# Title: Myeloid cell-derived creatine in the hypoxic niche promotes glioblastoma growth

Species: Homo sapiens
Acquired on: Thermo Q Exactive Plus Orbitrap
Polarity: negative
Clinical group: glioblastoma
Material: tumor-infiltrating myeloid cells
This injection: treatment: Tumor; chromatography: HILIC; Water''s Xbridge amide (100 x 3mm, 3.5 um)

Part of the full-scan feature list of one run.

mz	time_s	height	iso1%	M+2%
222.044	100	2.7e4	-	-
146.046	100	2.1e4	-	-
171.067	102	2.4e4	-	-
196.984	102	2.1e4	-	-
181.062	102	2.0e4	-	-
187.010	102	2.0e4	-	-
213.015	104	9.6e4	-	-
165.023	104	2.5e4	-	-
100.040	104	2.2e4	-	-
140.035	104	2.0e4	-	-
257.114	104	1.8e4	-	-
122.025	106	4.8e4	-	-
140.972	106	2.2e4	-	-
152.937	106	1.6e4	-	-
159.939	108	2.4e4	-	-
181.035	108	2.1e4	-	-
117.929	108	1.7e4	-	-
96.970	110	9.5e4	-	-
202.030	110	3.8e4	-	-
133.992	110	2.7e4	-	-
287.912	110	2.3e4	-	-
124.052	110	2.0e4	-	-
303.049	110	2.0e4	-	-
253.217	112	3.4e4	-	-
130.042	112	2.6e4	-	-
130.059	112	2.2e4	-	-
162.940	112	1.6e4	-	-
194.906	113	3.0e4	-	-
99.008	113	2.5e4	-	-
129.092	113	2.3e4	-	-
192.967	113	1.9e4	-	-
206.879	113	1.4e4	-	-
61.031	113	1.1e4	-	-
149.061	115	3.0e4	-	-
113.027	115	2.7e4	-	-
116.074	115	2.6e4	-	-
154.051	115	2.1e4	-	-
236.953	117	2.9e4	-	-
89.996	117	2.8e4	-	-
119.042	119	5.8e4	-	-
320.997	119	3.0e4	-	-
203.030	119	2.7e4	-	-
266.078	119	2.7e4	-	-
120.020	119	2.7e4	-	-
159.965	121	2.2e4	-	-
105.019	123	1.5e5	-	-
156.984	123	4.8e4	-	-
352.946	123	3.3e4	-	-
222.044	123	2.9e4	-	-
157.062	123	2.4e4	-	-
113.049	123	2.2e4	-	-
312.927	123	1.9e4	-	-
119.031	125	2.2e5	-	-
61.005	125	1.3e4	-	-
119.001	129	9.8e4	-	-
86.000	129	2.5e4	-	-
174.004	129	2.4e4	-	-
136.040	129	2.3e4	-	-
313.931	129	1.6e4	-	-
122.025	131	4.2e4	-	-
194.956	131	2.4e4	-	-
297.244	133	3.8e4	-	-
335.052	133	2.3e4	-	-
123.902	133	2.2e4	-	-
146.025	133	2.1e4	-	-
144.030	133	2.1e4	-	-
232.979	133	1.9e4	-	-
279.004	133	1.6e4	-	-
119.000	135	1.0e5	-	-
119.071	135	8.8e4	-	-
119.020	135	4.2e4	-	-
181.035	135	2.5e4	-	-
187.010	135	2.1e4	-	-
60.020	137	5.3e4	-	-
243.027	137	3.1e4	-	-
119.046	137	2.7e4	-	-
87.020	137	2.3e4	-	-
305.024	137	1.7e4	-	-
99.008	138	2.5e4	-	-
418.018	138	2.4e4	-	-
155.046	138	2.1e4	-	-
145.070	138	2.0e4	-	-
398.032	140	3.0e4	-	-
113.049	140	2.9e4	-	-
269.212	140	2.2e4	-	-
287.911	140	2.0e4	-	-
119.069	142	9.8e4	-	-
156.986	142	5.1e4	-	-
143.108	142	2.3e4	-	-
182.989	142	2.1e4	-	-
96.922	142	2.1e4	-	-
266.090	142	2.0e4	-	-
138.056	142	1.8e4	-	-
343.286	142	1.8e4	-	-
72.943	142	1.2e4	-	-
152.937	144	2.9e4	-	-
112.896	144	2.7e4	-	-
313.931	144	2.6e4	-	-
138.988	144	2.0e4	-	-
140.035	146	2.1e4	-	-
154.934	146	2.0e4	-	-
253.217	148	2.4e4	-	-
118.041	148	2.1e4	-	-
171.078	148	1.7e4	-	-
223.082	148	1.7e4	-	-
92.033	148	1.5e4	-	-
136.999	149	3.8e4	-	-
92.012	149	3.2e4	-	-
126.031	149	3.1e4	-	-
115.077	149	2.8e4	-	-
182.834	149	2.2e4	-	-
196.025	151	1.1e5	-	-
156.984	151	5.1e4	-	-
141.011	151	4.3e4	-	-
197.093	151	3.0e4	-	-
99.008	151	2.8e4	-	-
94.030	151	2.5e4	-	-
327.115	151	2.4e4	-	-
134.036	151	1.9e4	-	-
61.021	153	6.9e4	-	-
119.031	155	2.1e5	-	-
298.943	155	8.4e4	-	-
88.004	155	6.6e4	-	-
119.050	155	3.8e4	-	-
196.984	155	2.7e4	-	-
171.066	155	2.3e4	-	-
159.066	155	2.0e4	-	-
119.020	157	4.0e4	-	-
198.976	157	3.9e4	-	-
193.009	157	2.4e4	-	-
232.979	157	2.2e4	-	-
239.067	159	1.0e5	-	-
246.951	159	6.3e4	-	-
190.971	159	2.8e4	-	-
125.024	159	2.3e4	-	-
194.989	159	1.9e4	-	-
116.929	161	1.3e5	-	-
105.960	161	5.7e4	-	-
112.040	161	5.6e4	-	-
138.988	161	3.4e4	-	-
320.997	161	2.1e4	-	-
146.046	161	1.9e4	-	-
328.900	161	1.8e4	-	-
293.179	163	2.4e5	-	-
307.195	163	2.1e5	-	-
98.949	163	1.9e5	-	-
351.222	163	1.5e5	-	-
337.206	163	1.3e5	-	-
395.248	163	1.1e5	-	-
119.172	163	7.5e4	-	-
118.897	163	6.6e4	-	-
277.007	163	2.1e4	-	-
865.509	165	2.7e5	70	-
249.023	165	1.8e5	-	-
319.159	165	1.4e5	-	-
279.164	165	1.3e5	-	-
119.070	165	9.0e4	-	-
309.174	165	8.5e4	-	-
181.072	165	3.3e4	-	-
151.051	165	2.1e4	-	-
564.346	167	1.4e5	37	-
842.514	167	1.1e5	-	-
628.326	167	8.8e4	-	-
305.179	167	5.2e4	-	-
119.021	167	2.9e4	-	-
99.009	167	2.3e4	-	-
795.523	169	1.9e5	-	-
793.508	169	1.5e5	-	-
240.059	169	1.4e5	-	-
241.057	169	1.1e5	-	-
223.028	169	1.1e5	-	-
250.145	169	6.7e4	-	-
644.322	169	6.5e4	-	-
297.153	171	2.4e5	-	-
769.508	171	1.0e5	-	-
580.340	171	1.0e5	-	-
166.041	171	5.7e4	-	-
214.949	171	2.7e4	-	-
140.036	171	2.6e4	-	-
562.261	175	2.0e5	-	-
158.939	176	1.6e5	-	-
158.995	176	1.6e5	-	-
221.067	176	1.3e5	-	-
122.025	176	1.0e5	-	-
82.030	176	8.0e4	-	-
437.241	178	2.5e5	47	-
283.080	178	2.3e5	-	-
192.959	178	1.0e5	-	-
137.024	178	9.6e4	-	-
301.052	180	1.0e5	-	-
301.218	182	2.7e5	-	-
656.504	182	2.0e5	-	-
343.286	182	1.9e5	-	-
341.271	182	1.8e5	-	-
241.030	182	1.3e5	-	-
270.026	182	1.3e5	-	-
112.015	182	8.5e4	-	-
269.249	184	2.4e5	-	-
203.002	184	1.1e5	-	-
165.056	186	2.7e5	-	-
630.488	186	2.5e5	42	-
119.031	186	2.4e5	-	-
353.211	186	1.8e5	-	-
148.062	186	7.9e4	-	-
61.988	188	2.8e5	-	-
173.004	188	2.4e5	-	-
433.229	188	1.5e5	-	-
119.172	188	7.8e4	-	-
208.935	190	2.7e5	-	-
138.020	190	2.2e5	-	-
225.062	190	1.6e5	-	-
96.970	190	7.8e4	-	-
60.030	190	2.4e4	-	-
461.182	192	2.4e5	26	-
135.045	192	1.1e5	-	-
225.186	192	1.1e5	-	-
119.001	192	9.6e4	-	-
269.131	192	7.1e4	-	-
118.898	192	6.1e4	-	-
119.050	192	4.4e4	-	-
251.021	194	2.4e5	-	-
144.046	194	1.7e5	-	-
319.047	194	9.8e4	-	-
122.033	194	4.1e4	-	-
113.027	194	2.6e4	-	-
328.900	194	2.5e4	-	-
167.038	194	2.4e4	-	-
457.078	195	2.5e5	-	-
112.990	195	2.3e5	-	-
112.989	195	2.0e5	-	-
113.018	195	1.1e5	-	-
151.040	195	8.6e4	-	-
286.951	195	8.5e4	-	-
208.974	195	7.3e4	-	-
197.963	195	6.6e4	-	-
60.020	195	6.5e4	-	-
170.944	195	4.9e4	-	-
99.008	195	4.7e4	-	-
355.024	195	4.7e4	-	-
112.859	195	3.7e4	-	-
146.025	195	3.5e4	-	-
299.259	197	2.2e5	-	-
119.031	197	2.0e5	-	-
319.228	197	7.0e4	-	-
118.041	197	3.0e4	-	-
268.987	197	2.4e4	-	-
152.937	197	2.4e4	-	-
240.898	199	2.4e5	-	-
262.880	199	1.6e5	-	-
298.951	199	1.6e5	-	-
316.740	199	1.5e5	-	-
269.212	199	1.4e5	-	-
318.738	199	5.3e4	-	-
295.228	201	1.8e5	19	-
126.910	201	1.1e5	-	-
126.900	201	1.0e5	-	-
300.871	201	7.9e4	-	-
126.943	201	5.4e4	-	-
109.041	201	4.8e4	-	-
188.905	201	3.2e4	-	-
99.045	201	2.7e4	-	-
502.157	205	6.5e4	-	-
181.072	205	4.8e4	-	-
91.030	205	4.8e4	-	-
122.025	205	4.5e4	-	-
116.074	205	3.2e4	-	-
271.228	207	1.8e5	-	-
60.020	207	7.5e4	-	-
159.992	207	4.0e4	-	-
223.082	207	2.4e4	-	-
171.139	209	2.2e5	-	-
852.619	209	1.1e5	46	-
197.049	209	7.5e4	-	-
417.156	209	6.0e4	-	-
892.613	209	5.6e4	-	-
122.000	209	4.1e4	-	-
420.251	209	3.9e4	-	-
458.278	209	3.8e4	-	-
119.021	209	3.2e4	-	-
119.031	211	2.1e5	-	-
233.013	211	1.2e5	-	-
119.000	211	1.0e5	-	-
157.051	211	3.6e4	-	-
133.992	211	3.5e4	-	-
343.286	211	2.1e4	-	-
129.092	211	2.1e4	-	-
137.024	213	2.3e5	-	-
84.009	213	2.3e5	-	-
293.176	213	1.5e5	-	-
311.223	213	1.4e5	-	-
156.998	213	1.4e5	-	-
115.004	213	8.5e4	-	-
277.007	213	4.8e4	-	-
119.081	213	3.8e4	-	-
193.009	213	3.5e4	-	-
241.181	213	3.3e4	-	-
157.123	215	2.2e5	-	-
175.001	215	1.9e5	-	-
844.613	215	1.5e5	42	-
139.007	215	1.3e5	-	-
118.899	215	5.0e4	-	-
60.005	215	2.0e4	-	-
216.985	216	2.1e5	-	-
814.565	216	1.6e5	-	-
410.222	216	1.4e5	26	44
265.108	216	1.3e5	-	-
172.958	216	6.7e4	-	-
152.986	216	5.2e4	-	-
251.059	216	4.3e4	-	-
166.023	216	4.3e4	-	-
185.082	216	4.2e4	-	-
137.036	216	3.8e4	-	-
232.979	216	3.3e4	-	-
100.004	216	2.8e4	-	-
93.348	216	1.8e4	-	-
790.566	218	2.6e5	-	-
196.995	218	7.8e4	-	-
101.061	218	7.1e4	-	-
159.066	218	6.6e4	-	-
60.020	218	6.0e4	-	-
215.129	218	4.5e4	-	-
303.049	218	3.1e4	-	-
113.049	218	2.1e4	-	-
188.963	220	1.9e5	-	-
201.150	220	1.9e5	-	-
105.019	220	1.5e5	-	-
124.040	220	1.2e5	-	-
187.134	220	9.7e4	-	-
215.165	220	8.3e4	-	-
213.150	220	8.0e4	-	-
267.091	220	6.2e4	-	-
199.061	220	5.1e4	-	-
115.077	220	4.6e4	-	-
155.071	220	4.4e4	-	-
119.042	220	4.3e4	-	-
113.027	220	2.6e4	-	-
127.040	220	2.5e4	-	-
230.923	220	2.2e4	-	-
86.000	220	1.7e4	-	-
253.144	222	2.6e5	-	-
241.030	222	1.9e5	-	-
315.254	222	8.2e4	-	-
301.052	222	7.5e4	-	-
199.134	222	6.4e4	-	-
197.093	222	3.9e4	-	-
126.031	222	2.7e4	-	-
145.070	222	2.1e4	-	-
210.932	224	1.2e5	-	-
203.997	224	1.2e5	-	-
209.934	224	5.6e4	-	-
171.066	224	4.0e4	-	-
113.024	224	3.6e4	-	-
84.029	224	2.7e4	-	-
220.996	224	2.7e4	-	-
155.083	224	2.4e4	-	-
196.984	224	2.4e4	-	-
222.044	224	2.4e4	-	-
118.918	224	2.2e4	-	-
163.040	224	2.2e4	-	-
82.954	226	1.4e5	-	-
196.025	226	1.0e5	-	-
84.952	226	5.2e4	-	-
198.976	226	2.9e4	-	-
335.052	226	2.7e4	-	-
181.035	226	2.6e4	-	-
143.054	226	2.3e4	-	-
119.031	228	2.2e5	-	-
84.009	228	1.8e5	-	-
250.982	228	1.1e5	-	-
119.070	228	1.1e5	-	-
138.020	228	4.7e4	-	-
143.071	228	4.0e4	-	-
92.012	228	3.2e4	-	-
336.971	228	2.7e4	-	-
165.067	228	2.6e4	-	-
141.062	228	2.4e4	-	-
208.986	229	2.1e5	-	-
286.912	229	5.9e4	-	-
100.961	229	5.4e4	-	-
156.984	229	5.4e4	-	-
252.979	229	5.0e4	-	-
761.588	229	4.4e4	-	-
135.971	229	4.0e4	-	-
119.082	229	3.5e4	-	-
91.031	229	2.4e4	-	-
243.027	231	8.1e4	-	-
210.983	231	7.2e4	-	-
157.006	231	5.0e4	-	-
215.015	233	8.4e4	-	-
187.134	233	7.0e4	-	-
190.970	233	7.0e4	-	-
217.012	233	4.9e4	-	-
123.902	233	3.1e4	-	-
119.017	235	2.5e5	-	-
159.103	235	1.3e5	-	-
98.967	235	6.1e4	-	-
140.986	235	4.0e4	-	-
155.046	235	2.2e4	-	-
120.013	235	1.6e4	-	-
478.294	237	1.4e5	-	-
